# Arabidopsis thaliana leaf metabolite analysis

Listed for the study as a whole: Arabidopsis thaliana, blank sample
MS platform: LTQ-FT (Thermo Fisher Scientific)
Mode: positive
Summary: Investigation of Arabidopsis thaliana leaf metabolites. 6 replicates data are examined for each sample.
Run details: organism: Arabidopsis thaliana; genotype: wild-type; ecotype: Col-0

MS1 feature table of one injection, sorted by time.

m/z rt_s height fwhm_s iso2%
540.947 2383 3.2e4 20 -
376.031 2383 1.1e4 8 -
1190.579 2385 1.5e4 8 -
236.184 2388 3.6e4 10 -
309.004 2388 1.6e4 30 -
236.185 2389 1.0e4 6 -
378.039 2391 1.3e4 19 -
1216.568 2393 2.4e4 7 -
1043.010 2393 2.3e4 7 -
271.188 2393 1.7e4 8 -
249.206 2393 1.4e4 8 -
609.305 2393 6.7e3 10 -
1140.658 2394 2.7e4 14 -
967.333 2395 4.2e4 5 -
1103.702 2395 4.2e4 85 -
951.368 2395 3.1e4 6 -
447.186 2395 2.9e4 6 -
335.061 2395 2.7e4 7 -
1174.593 2395 2.5e4 7 -
946.414 2396 3.0e4 5 -
1185.582 2396 2.9e4 12 -
376.042 2398 2.4e4 5 -
1184.578 2400 3.7e4 13 -
953.434 2401 2.8e4 13 -
1120.728 2401 1.6e4 8 -
235.183 2401 9.4e3 7 -
810.446 2401 1.1e4 6 -
309.004 2406 1.9e4 60 -
1104.708 2406 1.8e4 5 -
271.188 2408 1.1e4 9 -
235.177 2409 1.8e4 38 -
1101.645 2411 2.0e4 7 -
311.995 2414 3.2e4 9 -
953.431 2415 2.1e4 8 -
607.265 2415 1.2e4 17 -
1185.580 2416 2.3e4 10 -
609.264 2417 1.1e4 15 -
376.042 2418 2.4e4 22 -
309.992 2418 1.1e4 9 -
236.184 2419 4.3e4 18 -
1202.588 2422 2.2e4 6 -
1160.579 2424 2.3e4 11 -
236.184 2425 3.6e4 15 -
1188.574 2425 3.2e4 8 -
311.995 2425 2.8e4 15 -
1120.731 2426 2.0e4 12 -
308.004 2428 1.6e4 10 -
609.263 2431 1.3e4 14 -
540.947 2437 2.5e4 24 -
611.288 2437 1.4e4 5 -
379.038 2441 2.8e4 23 -
1101.644 2442 1.3e4 9 -
1189.579 2444 2.9e4 17 -
1188.609 2444 2.2e4 5 -
378.039 2445 1.5e4 8 -
1120.728 2446 1.8e4 11 -
271.188 2446 1.0e4 7 -
1216.572 2453 1.5e4 5 -
1188.609 2454 1.3e4 5 -
236.184 2455 3.1e4 8 -
1216.604 2455 1.3e4 11 -
496.239 2456 2.5e4 13 -
833.466 2456 2.1e4 11 -
828.510 2457 1.9e4 13 -
611.287 2461 1.5e4 10 -
1253.530 2467 2.1e4 33 -
1217.606 2470 1.7e4 9 -
1216.605 2473 2.4e4 28 -
378.039 2473 1.6e4 15 -
1101.642 2474 1.0e4 9 -
1254.534 2476 1.7e4 5 -
271.188 2477 1.8e4 9 -
540.612 2478 3.9e4 11 -
311.001 2478 2.0e4 8 -
607.265 2478 1.9e4 20 -
236.184 2479 3.3e4 20 -
1123.569 2479 9.9e3 13 -
611.287 2480 1.4e4 12 -
310.000 2481 1.5e4 9 -
378.029 2483 1.0e4 8 -
610.295 2483 1.0e4 8 -
234.097 2483 2.5e4 7 -
234.099 2485 1.7e4 6 -
376.046 2488 8.6e3 8 -
236.184 2492 3.5e4 4 -
311.001 2493 1.7e4 11 -
271.188 2493 1.1e4 13 -
609.264 2494 1.2e4 31 -
236.184 2496 3.3e4 12 -
611.287 2496 1.6e4 31 -
811.919 2497 1.9e4 23 -
610.293 2497 1.3e4 6 -
307.996 2498 1.3e4 8 -
844.505 2498 1.2e4 12 -
540.612 2502 2.8e4 20 -
379.039 2505 2.3e4 33 -
540.947 2506 2.4e4 25 -
1125.630 2507 1.8e4 45 -
378.039 2508 1.6e4 25 -
810.388 2509 9.1e3 6 -
235.177 2517 1.7e4 26 -
307.995 2518 9.5e3 11 -
309.993 2518 7.6e3 11 -
810.388 2521 1.0e4 10 -
1101.642 2521 7.6e3 6 -
849.461 2522 2.5e4 4 -
811.919 2522 2.5e4 4 -
828.512 2522 1.4e4 12 -
1109.661 2522 1.3e4 18 -
377.041 2523 2.8e4 20 -
236.184 2524 3.0e4 10 -
609.264 2527 1.5e4 16 -
811.439 2532 7.6e3 8 -
1101.642 2534 9.0e3 7 -
540.612 2534 3.3e4 21 -
810.386 2537 1.2e4 5 -
376.030 2538 1.1e4 20 -
271.188 2538 1.0e4 5 -
309.004 2540 1.8e4 15 -
811.919 2543 2.3e4 10 -
1255.528 2544 1.8e4 6 -
1127.690 2544 2.2e4 6 -
541.281 2544 1.9e4 4 -
607.265 2551 2.1e4 20 -
309.004 2552 1.7e4 5 -
609.290 2554 2.7e4 14 -
849.461 2556 2.5e4 8 -
809.467 2556 2.0e4 9 -
307.996 2556 1.1e4 27 -
827.499 2557 2.1e4 8 -
893.487 2561 1.6e4 9 -
311.995 2564 4.0e4 94 -
1140.656 2564 2.7e4 51 -
309.004 2564 1.4e4 8 -
378.027 2564 8.2e3 7 -
1101.644 2564 7.9e3 5 -
609.264 2567 1.6e4 28 -
810.388 2567 1.4e4 6 -
376.041 2569 2.1e4 11 -
379.038 2570 1.6e4 9 -
607.265 2571 2.3e4 24 -
379.039 2575 1.7e4 7 -
1109.663 2575 1.4e4 15 -
611.287 2580 1.8e4 5 -
810.387 2580 1.3e4 8 -
307.995 2581 1.0e4 9 -
810.943 2582 1.0e4 6 -
271.188 2583 3.9e4 6 -
540.947 2583 1.9e4 8 -
379.038 2584 2.0e4 8 -
309.004 2585 1.9e4 18 -
861.497 2588 3.2e4 8 -
1125.628 2589 3.9e4 5 -
953.435 2595 1.9e4 15 -
309.993 2595 9.4e3 7 -
611.287 2597 1.9e4 15 -
863.477 2600 2.7e4 12 -
271.188 2602 3.3e4 11 -
311.996 2603 2.3e4 6 -
735.393 2603 1.9e4 11 -
847.481 2603 3.0e4 11 -
747.392 2603 1.7e4 8 -
540.947 2607 1.5e4 7 -
643.588 2607 1.2e4 9 -
236.184 2609 3.1e4 4 -
809.467 2610 2.6e4 7 -
236.184 2613 3.0e4 6 -
1255.530 2613 2.1e4 11 -
309.993 2613 1.3e4 11 -
376.042 2614 1.7e4 11 -
236.184 2618 3.6e4 9 -
1119.725 2621 4.0e4 42 -
643.587 2622 3.1e4 8 -
607.264 2622 2.9e4 5 -
377.041 2622 2.3e4 15 -
311.995 2625 4.5e4 67 -
311.001 2625 1.8e4 12 -
540.612 2627 1.8e4 5 -
309.993 2628 1.0e4 10 -
308.003 2630 2.1e4 7 -
540.612 2635 2.8e4 16 -
236.185 2636 1.3e4 6 -
953.424 2637 2.5e4 9 -
863.496 2637 2.0e4 8 -
858.521 2639 3.9e4 9 -
236.184 2639 3.0e4 19 -
540.947 2639 1.6e4 10 -
891.471 2640 3.3e4 13 -
271.188 2640 1.8e4 8 -
643.587 2643 1.5e4 8 -
309.993 2644 1.2e4 11 -
311.000 2645 2.1e4 4 -
611.287 2648 2.1e4 35 -
540.947 2650 1.6e4 15 -
310.000 2652 2.4e4 6 -
236.184 2653 2.6e4 4 -
1101.643 2653 8.6e3 15 -
858.520 2654 1.8e4 8 -
271.188 2654 1.0e4 8 -
1120.732 2655 1.4e4 10 -
307.996 2655 1.4e4 6 -
666.603 2656 1.8e4 10 -
235.182 2658 4.0e4 5 -
847.482 2659 1.9e4 18 -
886.516 2661 2.5e4 6 -
810.431 2662 2.0e4 6 -
811.920 2662 2.0e4 15 -
1124.864 2663 1.2e4 5 -
833.467 2664 1.6e4 14 -
815.456 2674 2.1e4 9 -
868.505 2676 3.5e4 9 -
874.463 2676 2.6e4 9 -
309.993 2678 1.2e4 23 -
610.293 2681 1.4e4 5 -
1256.537 2681 2.0e4 9 -
847.471 2682 2.4e4 8 -
854.526 2685 3.7e4 8 -
236.184 2689 3.4e4 9 -
540.612 2689 1.8e4 9 -
311.997 2691 2.6e4 6 -
376.042 2691 2.3e4 21 -
1140.655 2692 3.8e4 55 -
379.038 2692 2.3e4 4 -
309.004 2693 1.9e4 8 -
378.039 2693 1.5e4 18 -
860.485 2695 3.7e4 8 -
308.003 2697 2.3e4 5 -
811.919 2697 1.4e4 7 -
309.004 2698 2.4e4 20 -
1256.535 2700 2.3e4 20 -
891.471 2702 4.3e4 8 -
236.184 2703 3.5e4 17 -
377.041 2703 2.4e4 20 -
1127.691 2705 1.9e4 11 -
643.588 2707 1.3e4 5 -
810.934 2708 1.5e4 11 -
858.522 2709 1.3e4 5 -
666.603 2710 1.7e4 29 -
732.562 2710 1.6e4 13 -
907.502 2710 2.6e4 5 -
309.992 2710 1.4e4 21 -
891.507 2711 3.0e4 14 -
310.000 2712 2.3e4 5 -
863.499 2712 1.6e4 6 -
877.493 2714 3.5e4 8 -
311.001 2714 2.1e4 17 -
610.294 2714 1.5e4 7 -
956.630 2715 1.6e4 14 -
376.042 2716 2.0e4 11 -
378.039 2716 1.3e4 5 -
817.462 2719 2.5e4 8 -
631.421 2719 3.2e4 10 -
729.382 2720 2.2e4 8 -
613.410 2723 3.0e4 8 -
924.501 2723 1.6e4 5 -
377.041 2724 2.4e4 22 -
831.429 2724 2.3e4 5 -
891.507 2727 3.2e4 6 -
609.264 2727 1.9e4 43 -
236.184 2729 3.3e4 10 -
1255.532 2729 4.0e4 62 -
868.505 2729 2.2e4 6 -
1123.783 2732 1.7e4 6 -
861.460 2733 2.1e4 7 -
236.184 2735 3.2e4 4 -
731.398 2735 2.0e4 6 -
307.996 2735 1.0e4 5 -
643.588 2736 1.5e4 10 -
610.268 2737 9.1e3 8 -
380.032 2738 3.6e4 21 -
379.038 2738 1.9e4 12 -
732.562 2739 2.2e4 22 -
1127.692 2740 1.7e4 18 -
376.041 2742 1.8e4 9 -
378.029 2742 1.4e4 8 -
896.505 2743 1.4e4 10 -
377.041 2744 2.5e4 17 -
309.993 2745 1.2e4 17 -
962.590 2746 2.0e4 17 -
611.287 2747 3.3e4 50 -
775.424 2747 2.4e4 5 -
919.503 2748 4.3e4 11 -
892.510 2748 3.3e4 16 -
907.504 2749 2.6e4 11 -
307.996 2749 1.2e4 5 -
923.498 2749 4.4e4 44 -
761.409 2750 2.6e4 11 -
861.462 2750 1.5e4 10 -
309.004 2751 1.5e4 4 -
236.184 2752 3.5e4 9 -
876.517 2754 3.5e4 24 -
1103.191 2755 2.9e4 6 -
957.634 2756 1.7e4 7 -
831.430 2757 4.4e4 9 -
376.042 2757 1.7e4 23 -
924.502 2759 2.9e4 26 -
896.505 2760 2.5e4 6 -
377.041 2760 1.8e4 16 -
236.184 2762 2.5e4 7 -
831.449 2763 2.1e4 13 -
839.455 2766 2.6e4 6 -
861.461 2767 4.1e4 9 -
236.184 2768 4.1e4 6 -
845.466 2769 3.9e4 10 -
1081.611 2769 2.1e4 14 -
815.428 2769 1.8e4 13 -
900.532 2770 3.6e4 8 -
921.462 2771 3.6e4 4 -
875.476 2772 2.1e4 13 -
862.463 2772 1.3e4 9 -
666.603 2773 2.8e4 20 -
906.454 2773 1.2e4 4 -
901.535 2774 1.7e4 9 -
920.507 2775 3.6e4 14 -
1127.692 2775 1.9e4 5 -
761.408 2776 2.9e4 6 -
309.993 2776 1.3e4 11 -
1103.704 2779 2.1e4 8 -
859.482 2780 1.7e4 5 -
895.503 2782 3.6e4 31 -
376.042 2782 1.5e4 12 -
962.590 2784 4.4e4 56 -
1109.661 2785 2.0e4 16 -
921.467 2786 2.1e4 12 -
379.038 2786 2.3e4 5 -
861.497 2790 4.2e4 15 -
1127.689 2791 1.9e4 5 -
309.993 2792 9.4e3 4 -
872.536 2794 2.2e4 9 -
666.603 2794 2.2e4 19 -
309.004 2795 2.0e4 20 -
761.408 2795 4.0e4 9 -
311.001 2795 2.0e4 21 -
842.525 2796 2.0e4 6 -
957.634 2797 3.7e4 36 -
378.039 2799 1.6e4 11 -
236.184 2800 4.6e4 10 -
607.265 2801 3.5e4 18 -
610.295 2802 1.8e4 7 -
816.430 2804 1.5e4 11 -
311.998 2805 1.2e4 6 -
845.466 2805 4.5e4 12 -
900.532 2806 2.6e4 9 -
376.043 2806 1.8e4 8 -
891.450 2807 1.7e4 7 -
902.496 2808 3.7e4 8 -
347.219 2808 2.7e4 8 -
379.038 2808 2.3e4 12 -
921.458 2809 2.2e4 5 -
377.041 2814 2.0e4 37 -
843.487 2815 3.3e4 17 -
1081.611 2816 3.0e4 12 -
953.422 2816 2.9e4 8 -
1255.532 2818 1.8e4 6 -
876.506 2820 1.9e4 8 -
1119.726 2823 2.1e4 21 -
861.497 2824 4.2e4 9 -
935.534 2833 1.3e4 9 -
848.453 2833 1.2e4 8 -
905.525 2837 2.6e4 5 -
607.265 2838 2.6e4 41 -
891.451 2840 2.0e4 5 -
1103.704 2842 1.8e4 24 -
236.184 2843 2.7e4 7 -
861.497 2843 1.7e4 8 -
923.535 2846 2.0e4 26 -
817.472 2848 2.7e4 14 -
951.529 2848 2.7e4 28 -
875.513 2849 2.9e4 14 -
905.523 2849 2.7e4 9 -
666.604 2849 2.5e4 32 -
846.469 2849 1.7e4 13 -
378.039 2849 1.4e4 9 -
843.449 2851 3.3e4 9 -
810.432 2851 1.4e4 6 -
933.519 2855 3.1e4 13 -
966.511 2855 1.8e4 16 -
1255.533 2855 1.6e4 15 -
379.038 2856 1.8e4 26 -
811.418 2857 2.7e4 18 -
236.184 2858 3.4e4 15 -
845.493 2861 2.5e4 15 -
611.288 2861 2.4e4 60 -
934.523 2861 2.1e4 15 -
875.516 2862 1.3e4 5 -
309.003 2863 1.4e4 5 -
938.516 2865 1.8e4 9 -
845.465 2866 3.4e4 17 -
861.498 2866 2.3e4 10 -
308.003 2867 2.4e4 14 -
961.514 2869 3.2e4 17 -
789.439 2871 2.5e4 5 -
309.004 2871 1.6e4 5 -
311.995 2873 4.4e4 44 -
236.184 2874 2.9e4 14 -
951.526 2874 1.8e4 6 -
849.386 2875 4.2e4 7 -
1081.611 2875 3.0e4 9 -
1119.724 2875 2.7e4 9 -
797.502 2878 1.8e4 5 -
